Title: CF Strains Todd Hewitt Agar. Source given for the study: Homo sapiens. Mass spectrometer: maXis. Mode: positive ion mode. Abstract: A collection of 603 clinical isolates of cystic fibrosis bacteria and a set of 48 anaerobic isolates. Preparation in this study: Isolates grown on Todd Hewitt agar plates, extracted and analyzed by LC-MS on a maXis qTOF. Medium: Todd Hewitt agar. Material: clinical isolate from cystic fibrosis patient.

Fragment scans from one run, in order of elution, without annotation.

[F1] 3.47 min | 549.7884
86.098 0.60
129.104 0.39
173.089 0.31
185.166 0.95
197.127 0.34
200.058 0.33
211.143 0.58
212.099 0.41
213.163 0.74
215.139 0.49
217.083 0.42
217.110 0.47
229.118 0.35
229.154 1.00
234.106 0.41
235.115 0.31
244.128 0.32
245.113 0.30
255.172 0.28
258.105 0.42
261.129 0.38
269.106 0.29
269.162 0.39
270.142 0.32
302.138 0.32
325.190 0.64
329.186 0.29
337.135 0.31
341.186 0.43
378.202 0.50
380.158 0.30
401.233 0.32
405.206 0.30
440.248 0.90
475.224 0.35
536.313 0.40

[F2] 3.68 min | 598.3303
116.072 0.14
120.082 0.18
158.067 0.12
166.122 0.15
173.093 0.21
178.104 0.14
189.089 0.32
195.151 0.13
197.128 0.14
205.100 0.12
217.087 0.10
217.126 0.14
225.100 0.11
226.121 0.24
229.152 0.12
230.139 0.19
243.113 0.15
269.139 0.18
270.108 0.14
284.118 0.15
309.180 0.12
324.156 0.14
339.186 0.12
348.192 0.19
369.170 0.11
372.185 0.12
388.193 0.23
408.135 0.11
475.235 0.15
483.266 0.12
487.298 0.14
501.281 0.32
542.224 0.12
547.314 0.16
595.289 0.20
598.331 1.00

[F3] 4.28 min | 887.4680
217.115 0.07
217.136 0.08
229.158 0.08
230.115 0.08
244.129 0.05
245.131 0.06
261.127 0.05
262.164 0.05
285.165 0.05
286.175 0.07
287.175 0.05
310.215 0.05
315.150 0.05
341.217 0.05
360.197 0.07
361.205 0.07
365.217 0.10
383.229 1.00
384.229 0.20
399.204 0.10
479.260 0.07
480.280 0.09
481.291 0.05
507.260 0.06
530.287 0.11
541.254 0.05
587.312 0.05
599.318 0.05
604.312 0.06
627.351 0.45
628.357 0.15
629.344 0.08
637.803 0.05
661.330 0.05
872.312 0.05
887.473 0.21

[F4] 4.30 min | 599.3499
120.080 0.05
126.056 0.08
129.103 0.05
169.135 0.06
197.131 0.08
201.116 0.04
201.812 0.04
212.098 0.05
215.135 0.06
216.097 0.07
245.126 0.06
263.140 0.36
264.144 0.10
296.195 0.08
313.157 0.04
325.185 0.04
331.157 0.04
343.196 0.04
360.193 1.00
361.198 0.28
362.199 0.06
363.200 0.04
395.266 0.08
396.276 0.05
410.211 0.05
426.234 0.05
443.275 0.05
444.243 0.08
445.243 0.07
459.214 0.04
459.260 0.04
460.277 0.08
468.331 0.04
487.203 0.08
508.356 0.07
544.309 0.05

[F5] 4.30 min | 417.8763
110.072 0.82
118.086 0.41
136.077 0.42
165.058 0.40
169.131 0.89
173.125 0.42
197.131 0.69
217.133 0.40
235.127 0.45
243.815 0.45
263.004 0.43
272.136 0.71
277.122 0.55
286.066 0.55
302.131 0.48
333.126 0.50
336.148 0.84
345.666 0.43
372.662 0.55
373.691 0.42
381.679 0.75
382.682 0.43
389.224 0.48
391.671 0.45
392.202 0.42
393.179 0.40
394.201 0.80
394.702 1.00
396.205 0.44
398.190 0.47
405.682 0.43
406.175 0.49

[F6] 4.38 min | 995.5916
120.080 0.07
199.143 0.07
230.110 0.07
245.133 0.06
359.212 0.10
455.263 0.15
475.702 0.08
488.276 0.06
489.155 0.07
501.276 0.08
583.321 0.19
584.333 0.11
601.341 0.08
639.381 0.09
641.393 0.07
682.389 0.09
698.388 0.69
698.741 0.06
699.389 0.47
700.391 0.13
722.854 0.07
734.299 0.07
752.468 0.09
753.472 0.15
753.543 0.09
797.463 0.12
798.455 0.11
880.534 0.33
881.534 0.16
887.223 0.07
928.420 0.08
929.410 0.08
979.583 0.07
988.850 0.07
992.529 0.13
995.591 1.00

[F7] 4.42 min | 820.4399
63.088 0.11
213.126 0.09
227.102 0.09
244.130 1.00
245.133 0.17
300.196 0.08
316.146 0.09
328.203 0.10
357.212 0.27
361.191 0.09
365.208 0.11
365.238 0.10
374.198 0.08
377.196 0.09
383.231 0.11
404.318 0.10
415.292 0.10
435.703 0.09
490.175 0.08
496.108 0.09
532.699 0.10
546.971 0.09
579.066 0.10
593.291 0.11
609.333 0.08
609.375 0.10
620.335 0.11
631.942 0.11
654.356 0.08
655.322 0.09
656.328 0.12
657.326 0.09
658.332 0.10
700.327 0.13
719.752 0.11
799.377 0.08

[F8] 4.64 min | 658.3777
44.963 0.11
101.081 0.11
148.078 0.11
211.140 0.13
213.114 0.11
230.114 0.14
245.113 1.00
246.114 0.15
274.007 0.14
290.178 0.12
332.849 0.12
342.180 0.20
344.182 0.22
358.706 0.11
359.204 0.16
360.188 0.19
362.186 0.15
376.226 0.13
383.234 0.15
383.962 0.11
397.243 0.11
414.214 0.23
422.288 0.11
424.732 0.12
434.155 0.14
455.271 0.22
456.266 0.13
471.263 0.11
472.302 0.14
473.275 0.23
474.279 0.13
555.328 0.24
564.845 0.11
583.327 0.48
584.323 0.16
638.398 0.11

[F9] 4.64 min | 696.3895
101.071 0.06
169.022 0.06
200.140 0.24
201.144 0.07
212.247 0.06
217.135 0.08
228.136 0.13
242.146 0.15
245.112 1.00
246.115 0.08
261.156 0.06
344.272 0.06
345.200 0.06
355.153 0.06
356.146 0.09
360.182 0.06
365.222 0.08
373.171 0.06
403.733 0.06
414.214 0.07
441.261 0.06
472.287 0.11
517.307 0.07
567.290 0.06
580.829 0.10
581.354 0.08
583.323 0.19
584.318 0.20
585.319 0.09
625.177 0.06
638.354 0.12
660.787 0.06
661.349 0.08
682.396 0.06
683.421 0.07
694.378 0.06

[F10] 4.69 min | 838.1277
132.105 0.13
175.038 0.13
213.136 0.14
229.156 0.12
230.111 0.14
245.111 1.00
246.111 0.25
295.220 0.12
341.222 0.15
342.187 0.12
356.133 0.12
373.169 0.20
383.215 0.13
427.279 0.14
430.177 0.16
437.231 0.15
441.314 0.12
453.247 0.26
456.268 0.13
463.678 0.13
486.249 0.15
487.265 0.13
543.202 0.14
546.292 0.13
582.251 0.13
583.316 0.59
588.296 0.14
636.105 0.14
653.360 0.50
654.349 0.22
661.851 0.17
778.822 0.14
793.445 0.13
827.413 0.13
828.415 0.23
836.540 0.15

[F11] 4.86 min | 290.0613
123.120 0.08
131.002 0.07
145.050 0.07
159.025 0.19
179.062 0.47
180.062 0.07
181.073 0.16
187.039 0.12
199.097 0.08
202.112 0.07
207.053 1.00
207.804 0.07
208.055 0.33
209.060 0.08
219.019 0.35
220.023 0.08
224.823 0.09
225.067 0.29
225.957 0.11
226.071 0.16
231.126 0.07
237.031 0.50
238.038 0.08
240.053 0.09
244.038 0.09
247.049 0.11
248.046 0.12
251.007 0.15
253.043 0.34
255.043 0.58
256.738 0.07
273.053 0.35
274.055 0.11
276.053 0.09
281.018 0.08
287.037 0.08

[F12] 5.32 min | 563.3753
133.060 0.10
135.003 0.20
142.147 0.10
149.006 0.12
221.972 0.11
222.998 0.12
229.137 0.09
229.164 0.11
235.134 0.11
254.978 0.11
269.818 0.09
271.129 0.14
271.155 0.11
277.026 0.10
277.142 0.10
285.921 0.12
286.045 0.09
299.924 0.12
318.065 0.14
350.160 0.10
350.992 0.10
351.227 0.10
358.195 0.09
365.173 0.10
388.122 0.10
390.008 0.14
394.090 0.11
443.208 0.10
453.118 0.10
486.954 0.09
489.005 0.13
511.380 0.11
541.017 0.09
543.851 0.14
561.412 0.11
563.378 1.00

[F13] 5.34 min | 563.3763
135.044 0.07
136.007 0.10
140.071 0.07
157.006 0.09
173.081 0.08
174.013 0.07
205.012 0.07
227.020 0.08
233.096 0.11
249.952 0.08
280.924 0.06
286.025 0.09
291.192 0.08
298.102 0.10
306.949 0.08
307.936 0.06
318.992 0.08
365.196 0.08
370.014 0.10
378.973 0.08
411.915 0.06
420.162 0.10
425.493 0.11
434.993 0.07
442.074 0.07
443.069 0.10
450.114 0.10
462.059 0.08
469.052 0.07
474.367 0.08
475.212 0.12
497.264 0.07
501.239 0.08
518.973 0.07
521.281 0.07
563.377 1.00

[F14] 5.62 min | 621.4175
124.090 0.09
130.064 0.07
132.992 0.06
135.000 0.06
138.991 0.07
148.950 0.06
153.096 0.05
176.141 0.06
207.047 0.07
233.175 0.05
239.076 0.08
241.004 0.07
246.092 0.07
264.169 0.08
287.034 0.07
310.176 0.09
359.109 0.06
374.967 0.05
375.440 0.06
393.084 0.06
411.980 0.07
413.260 0.05
420.925 0.06
426.309 0.06
435.441 0.07
438.920 0.05
452.040 0.06
452.551 0.05
454.232 0.07
493.079 0.07
533.015 0.06
540.000 0.07
546.259 0.07
550.276 0.06
616.253 0.06
621.418 1.00

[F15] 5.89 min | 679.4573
96.084 0.16
100.949 0.11
119.095 0.09
136.077 0.11
149.013 0.12
151.005 0.08
169.020 0.12
185.004 0.09
212.039 0.07
219.108 0.11
235.176 0.10
263.097 0.13
276.077 0.11
280.029 0.16
334.164 0.11
343.163 0.10
421.210 0.09
422.934 0.14
440.875 0.08
466.567 0.12
475.957 0.09
476.921 0.07
479.094 0.13
490.905 0.09
497.822 0.10
513.936 0.10
530.933 0.12
534.135 0.10
536.527 0.10
545.381 0.13
579.032 0.08
587.111 0.11
644.224 0.10
661.406 0.10
676.703 0.08
679.457 1.00

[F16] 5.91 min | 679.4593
97.066 0.10
117.092 0.07
159.073 0.07
184.072 0.07
226.158 0.09
254.083 0.08
292.105 0.10
292.999 0.07
302.784 0.10
331.914 0.09
334.302 0.08
348.987 0.06
357.194 0.08
372.035 0.05
375.028 0.05
385.065 0.06
409.023 0.09
430.250 0.05
434.039 0.07
449.861 0.06
453.185 0.07
466.902 0.06
467.963 0.09
470.970 0.10
480.800 0.06
504.962 0.05
514.869 0.08
515.194 0.05
515.970 0.09
548.961 0.06
567.319 0.08
585.065 0.06
618.293 0.05
670.568 0.05
676.620 0.06
679.460 1.00

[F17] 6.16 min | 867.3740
135.007 0.03
197.785 0.02
203.059 0.02
219.049 0.02
257.048 0.02
285.323 0.02
308.180 0.02
334.986 0.02
360.965 0.02
362.001 0.03
365.238 0.02
437.190 0.04
438.210 0.03
438.454 0.02
439.187 0.02
442.488 0.02
453.086 0.02
453.168 1.00
454.019 0.02
454.084 0.02
454.172 0.28
454.225 0.02
454.832 0.02
455.175 0.12
456.169 0.04
456.816 0.02
540.328 0.02
561.214 0.02
580.708 0.02
600.364 0.02
614.035 0.02
633.857 0.02
659.159 0.02
719.132 0.02
738.976 0.02
831.065 0.02

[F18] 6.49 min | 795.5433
113.964 0.12
117.092 0.13
154.083 0.12
158.124 0.11
175.037 0.22
234.180 0.14
249.076 0.12
258.114 0.06
294.154 0.10
296.001 0.09
443.475 0.13
449.946 0.08
478.059 0.11
484.426 0.08
497.290 0.09
512.851 0.07
524.986 0.09
554.856 0.07
609.973 0.11
621.867 0.08
626.994 0.06
640.908 0.08
651.231 0.09
678.921 0.07
698.339 0.07
703.993 0.09
719.143 0.08
735.327 0.07
736.357 0.13
742.351 0.07
783.395 0.08
783.968 0.07
791.132 0.07
791.294 0.08
793.308 0.07
795.544 1.00

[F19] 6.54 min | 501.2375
95.126 0.08
123.116 0.07
131.002 0.09
161.025 0.07
177.103 0.07
199.926 0.07
223.096 0.07
249.167 0.07
284.688 0.08
299.081 0.07
301.168 0.08
302.100 0.07
310.817 0.10
317.141 0.35
318.146 0.09
323.176 0.08
324.056 0.07
326.655 0.08
334.135 0.09
334.829 0.08
335.154 1.00
336.163 0.08
337.176 0.07
338.356 0.07
351.138 0.07
353.163 0.63
354.164 0.20
355.169 0.09
407.188 0.09
409.189 0.51
410.956 0.07
414.259 0.07
419.169 0.10
420.680 0.11
479.268 0.07
490.078 0.07

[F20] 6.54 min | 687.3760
110.881 0.08
114.024 0.10
250.949 0.07
317.139 0.10
333.202 0.07
335.153 0.44
353.111 0.07
353.163 0.46
361.007 0.11
365.265 0.08
366.322 0.13
369.922 0.07
395.215 0.08
405.161 0.06
407.790 0.06
408.151 0.09
408.328 0.09
409.190 1.00
410.193 0.34
411.194 0.13
412.198 0.08
414.194 0.07
421.223 0.08
437.185 0.09
450.212 0.08
464.937 0.07
491.602 0.11
497.973 0.07
539.257 0.06
542.438 0.08
571.223 0.08
587.496 0.08
595.329 0.11
610.975 0.07
640.289 0.06
685.425 0.08

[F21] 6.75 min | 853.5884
158.911 0.11
234.178 0.13
381.020 0.08
431.832 0.08
452.163 0.07
457.208 0.08
489.124 0.08
499.293 0.07
503.299 0.12
505.947 0.11
551.495 0.08
552.508 0.09
558.774 0.08
560.236 0.12
560.829 0.07
607.179 0.08
610.131 0.08
630.295 0.08
654.173 0.10
695.171 0.08
698.814 0.08
698.977 0.08
707.913 0.11
711.075 0.08
723.132 0.11
725.213 0.09
737.044 0.09
742.873 0.08
750.984 0.10
762.512 0.07
782.874 0.09
783.497 0.08
797.073 0.10
808.004 0.12
851.628 0.08
853.586 1.00

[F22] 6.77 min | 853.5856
87.099 0.20
117.088 0.17
156.037 0.16
172.042 0.11
175.032 0.11
197.145 0.12
207.124 0.10
234.951 0.11
261.935 0.09
287.965 0.09
301.113 0.13
363.038 0.16
372.032 0.12
395.955 0.11
449.204 0.11
528.838 0.11
538.920 0.09
551.499 0.09
551.578 0.10
552.503 0.09
552.868 0.11
609.330 0.10
647.088 0.13
658.108 0.11
674.642 0.09
675.024 0.10
684.764 0.09
688.906 0.09
703.999 0.09
707.812 0.15
711.704 0.11
727.103 0.10
735.036 0.12
789.031 0.10
807.990 0.11
853.585 1.00

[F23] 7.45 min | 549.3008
61.987 0.04
85.030 0.05
104.994 0.04
125.127 0.05
129.132 0.04
167.807 0.04
176.064 0.04
204.065 0.03
215.103 0.09
220.127 0.05
227.143 0.06
231.221 0.04
233.047 0.04
233.113 0.17
251.122 0.04
267.062 0.03
269.135 0.04
275.120 0.03
277.211 0.03
293.179 0.04
294.000 0.04
301.205 0.05
302.144 0.06
313.292 0.06
319.246 0.04
334.189 0.03
379.170 1.00
379.468 0.03
380.038 0.04
380.173 0.15
380.232 0.03
381.729 0.04
382.021 0.04
465.142 0.03
488.351 0.04
549.296 0.08

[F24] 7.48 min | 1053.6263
128.070 0.14
173.958 0.09
175.028 0.18
239.106 0.14
327.370 0.14
379.172 0.18
411.862 0.11
451.426 0.10
499.113 0.12
504.863 0.13
506.871 0.10
527.332 0.20
533.303 0.16
537.489 0.11
545.306 0.09
548.858 0.10
549.296 1.00
549.389 0.10
550.233 0.11
550.308 0.59
551.300 0.35
553.502 0.13
554.293 0.16
562.297 0.28
564.302 0.13
586.782 0.10
652.747 0.13
667.215 0.14
701.341 0.11
724.412 0.18
765.905 0.15
781.481 0.09
808.146 0.12
808.914 0.11
942.922 0.12
998.076 0.11

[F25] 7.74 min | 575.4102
124.075 0.09
136.904 0.09
156.989 0.13
162.051 0.09
177.074 0.09
178.920 0.13
201.002 0.11
234.099 0.12
240.863 0.14
242.182 0.10
252.176 0.10
277.175 0.08
291.223 0.12
301.082 0.11
302.007 0.09
305.079 0.09
306.880 0.09
329.262 0.10
344.856 0.11
346.238 0.15
349.278 0.11
359.185 0.11
367.320 0.08
379.167 0.08
389.004 0.11
435.964 0.10
437.194 0.09
457.280 0.11
463.246 0.09
467.229 0.14
483.867 0.12
503.245 0.10
516.803 0.10
537.330 0.10
559.074 0.08
575.411 1.00

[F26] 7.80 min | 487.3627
90.978 0.07
118.086 0.10
125.062 0.07
175.032 0.06
212.854 0.06
246.994 0.05
264.205 0.10
272.916 0.07
282.877 0.09
300.281 0.07
301.144 0.07
320.156 0.06
324.908 0.08
345.199 0.10
357.153 0.07
372.178 0.08
373.199 0.05
395.204 0.04
397.190 0.07
410.420 0.09
435.383 0.04
446.814 0.06
479.208 0.06
481.560 0.06
487.362 1.00

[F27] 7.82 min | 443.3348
102.095 0.10
145.050 0.09
145.101 0.09
164.933 0.06
165.096 0.10
176.062 0.10
179.074 0.06
181.122 0.09
182.124 0.10
183.172 0.10
187.072 0.08
190.956 0.07
191.000 0.13
194.114 0.10
194.918 0.09
200.033 0.09
212.140 0.09
262.955 0.06
283.264 0.10
283.291 0.11
284.262 0.17
297.200 0.07
315.174 0.08
317.696 0.06
330.193 0.06
340.314 0.13
341.323 0.09
382.254 0.07
395.887 0.07
401.118 0.07
407.016 0.08
440.124 0.07
440.399 0.08
441.334 0.06
441.410 0.06
443.334 1.00

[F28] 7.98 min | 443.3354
95.085 0.11
113.096 0.11
117.120 0.11
118.969 0.11
175.027 0.08
176.067 0.09
176.088 0.08
177.036 0.05
187.064 0.09
206.972 0.10
236.966 0.08
244.998 0.06
256.920 0.08
258.826 0.06
280.964 0.10
285.192 0.07
293.908 0.04
324.331 0.08
340.311 0.07
340.337 0.06
341.320 0.06
371.652 0.07
381.326 0.08
384.344 0.11
385.272 0.08
399.252 0.10
416.260 0.09
420.154 0.09
440.416 0.04
440.992 0.08
443.334 1.00

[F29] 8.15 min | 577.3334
85.067 0.04
104.991 0.09
116.989 0.06
117.095 0.05
118.084 0.06
148.843 0.04
149.020 0.12
233.111 0.10
234.115 0.04
243.138 0.05
261.146 0.08
262.283 0.04
267.238 0.05
334.702 0.04
337.319 0.04
364.206 0.04
378.931 0.04
379.024 0.04
379.113 0.04
379.170 1.00
379.845 0.04
380.173 0.17
382.892 0.05
402.266 0.04
407.199 0.42
408.205 0.11
408.244 0.05
409.230 0.04
420.204 0.04
445.278 0.06
486.279 0.06
513.067 0.04
515.330 0.04
516.337 0.04
575.409 0.04
577.328 0.10

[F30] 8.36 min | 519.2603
117.092 0.12
147.003 0.13
166.086 0.10
184.885 0.07
191.091 0.10
239.030 0.08
242.144 0.09
259.098 0.12
262.189 0.10
263.213 0.10
268.083 0.07
269.054 0.07
281.167 0.07
297.134 0.19
299.063 0.10
307.106 0.12
307.308 0.08
329.193 0.08
333.071 0.05
363.166 0.13
375.159 0.10
377.295 0.09
389.136 0.08
413.260 0.11
414.279 0.08
467.486 0.14
473.359 0.08
485.209 0.09
513.679 0.10
516.349 0.07
517.301 0.10
519.260 1.00

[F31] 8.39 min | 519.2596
175.032 0.09
210.050 0.13
247.047 0.09
251.047 0.11
251.139 0.07
251.161 0.12
260.082 0.10
262.856 0.09
266.179 0.12
277.013 0.06
281.064 0.08
304.232 0.11
307.992 0.13
309.102 0.11
318.884 0.07
323.005 0.10
325.234 0.15
333.079 0.07
345.063 0.10
353.956 0.10
363.170 0.12
364.165 0.15
367.239 0.10
377.253 0.08
381.330 0.07
399.265 0.07
438.920 0.06
443.233 0.06
461.373 0.07
481.346 0.10
491.051 0.10
497.193 0.14
497.552 0.06
516.386 0.09
517.363 0.07
519.261 1.00

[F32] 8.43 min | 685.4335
101.956 0.03
135.000 0.04
161.017 0.04
176.067 0.03
188.080 0.04
220.181 0.03
223.235 0.03
238.152 0.06
249.130 0.04
260.903 0.04
269.961 0.03
305.979 0.03
310.260 0.04
344.217 0.03
353.265 1.00
354.268 0.22
354.682 0.04
355.768 0.03
359.302 0.04
389.243 0.04
441.773 0.03
492.281 0.03
544.982 0.03
565.529 0.04
566.511 0.04
583.504 0.04
587.511 0.06
592.189 0.04
637.471 0.03
647.321 0.03
665.477 0.05
668.373 0.04
671.501 0.03
683.443 0.05
683.557 0.04
685.437 0.60

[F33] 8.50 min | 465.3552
102.089 0.05
133.040 0.03
133.106 0.04
135.003 0.04
148.121 0.03
163.064 0.03
166.161 0.03
186.144 0.03
186.893 0.03
201.851 0.04
219.202 0.02
222.956 0.03
253.251 0.02
269.135 0.04
284.152 0.03
311.291 0.19
312.293 0.03
328.320 0.03
335.830 0.02
340.363 0.03
346.249 0.02
349.203 0.03
352.024 0.04
352.368 0.03
352.831 0.02
353.231 0.12
353.268 0.03
364.383 0.03
368.350 0.21
368.894 0.02
369.352 0.05
402.261 0.03
417.132 0.03
422.778 0.03
448.959 0.02
465.356 1.00

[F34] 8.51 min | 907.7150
90.976 0.09
166.153 0.11
203.126 0.09
241.174 0.08
242.284 0.08
243.290 0.09
279.270 0.08
291.124 0.07
298.026 0.09
301.109 0.07
310.260 0.08
424.706 0.07
436.250 0.07
438.770 0.09
447.390 0.07
465.354 1.00
465.419 0.06
466.352 0.38
467.357 0.15
515.370 0.08
555.928 0.07
563.906 0.07
568.494 0.08
571.855 0.08
578.510 0.08
589.299 0.07
608.392 0.08
612.420 0.09
685.429 0.08
743.749 0.07
750.029 0.07
773.799 0.07
777.431 0.08
807.412 0.07
832.303 0.08
870.983 0.08

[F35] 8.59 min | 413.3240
74.036 0.05
83.084 0.08
121.067 0.08
145.055 0.09
153.059 0.06
155.010 0.10
162.917 0.10
165.052 0.08
175.124 0.05
176.070 0.08
177.071 0.06
183.006 0.12
183.191 0.06
194.062 0.07
214.181 0.07
219.173 0.09
231.094 0.04
292.163 0.06
300.265 0.08
357.161 0.07
365.869 0.08
376.343 0.09
377.242 0.05
413.326 1.00

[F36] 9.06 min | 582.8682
87.043 0.30
123.118 0.15
124.123 0.20
139.077 0.15
140.075 0.16
199.769 0.16
203.129 0.12
235.133 0.12
261.171 0.16
261.979 0.14
283.164 0.15
304.984 0.18
319.203 0.15
326.213 0.17
327.224 0.17
329.247 0.18
332.255 0.13
350.247 0.15
360.210 0.15
367.212 0.15
368.356 1.00
369.351 0.28
406.678 0.16
409.270 0.13
413.263 0.13
437.484 0.14
461.176 0.15
469.271 0.12
496.567 0.15
521.395 0.15
523.395 0.15
524.407 0.15
536.651 0.13
571.180 0.14
580.542 0.16
582.876 0.30

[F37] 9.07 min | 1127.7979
149.139 0.06
267.728 0.05
301.319 0.06
314.028 0.08
324.209 0.06
336.038 0.07
346.171 0.07
424.849 0.09
452.716 0.07
461.364 0.06
462.325 0.07
463.377 0.06
464.300 0.07
464.358 0.06
465.354 1.00
465.439 0.06
466.356 0.32
466.515 0.05
466.858 0.09
467.267 0.06
467.355 0.08
469.181 0.10
469.314 0.07
471.185 0.05
488.986 0.05
528.650 0.06
600.518 0.09
630.392 0.06
653.261 0.06
653.601 0.05
663.447 0.06
686.472 0.06
687.433 0.07
954.538 0.05
998.849 0.06
1021.906 0.08

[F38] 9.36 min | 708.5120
181.120 0.09
186.128 0.12
213.815 0.10
214.120 0.09
217.101 0.10
221.162 0.11
260.124 0.10
265.253 0.14
306.171 0.11
361.223 0.11
371.952 0.10
373.084 0.11
383.146 0.11
423.189 0.10
429.250 0.09
436.820 0.10
468.808 0.09
471.722 0.10
481.827 0.10
483.902 0.10
495.267 0.47
530.958 0.10
551.327 1.00
552.336 0.30
552.415 0.13
577.525 0.11
592.544 0.11
602.627 0.09
607.390 0.74
608.394 0.26
656.550 0.11
663.455 0.51
664.460 0.28
665.455 0.16
705.451 0.11
705.641 0.11

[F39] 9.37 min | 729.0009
117.092 0.03
143.899 0.04
175.032 0.03
186.133 0.03
206.147 0.04
226.117 0.03
273.182 0.02
276.154 0.02
284.823 0.02
324.142 0.03
341.344 0.03
360.245 0.03
380.283 0.03
508.665 0.02
563.389 0.02
574.341 0.02
584.351 0.02
588.645 0.02
597.514 0.03
644.715 0.03
684.286 0.02
684.925 0.04
685.223 0.03
685.279 0.03
685.436 1.00
685.523 0.04
686.440 0.67
686.526 0.06
687.443 0.23
688.447 0.08
691.685 0.02
703.446 0.02
726.453 0.03
727.335 0.02
727.447 0.03
728.996 0.04

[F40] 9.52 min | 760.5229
101.073 0.10
107.962 0.09
115.050 0.12
123.035 0.11
143.161 0.11
184.072 0.12
195.003 1.00
196.011 0.07
197.023 0.10
241.067 0.09
251.136 0.11
300.837 0.09
331.166 0.09
342.024 0.09
369.783 0.07
378.147 0.07
389.056 0.11
461.669 0.08
475.234 0.08
482.320 0.09
489.710 0.10
506.663 0.07
540.815 0.09
551.505 0.08
565.522 0.19
566.523 0.12
567.525 0.07
591.383 0.07
592.123 0.08
592.321 0.09
593.589 0.10
640.402 0.11
645.361 0.08
756.997 0.07
758.536 0.14
758.594 0.10
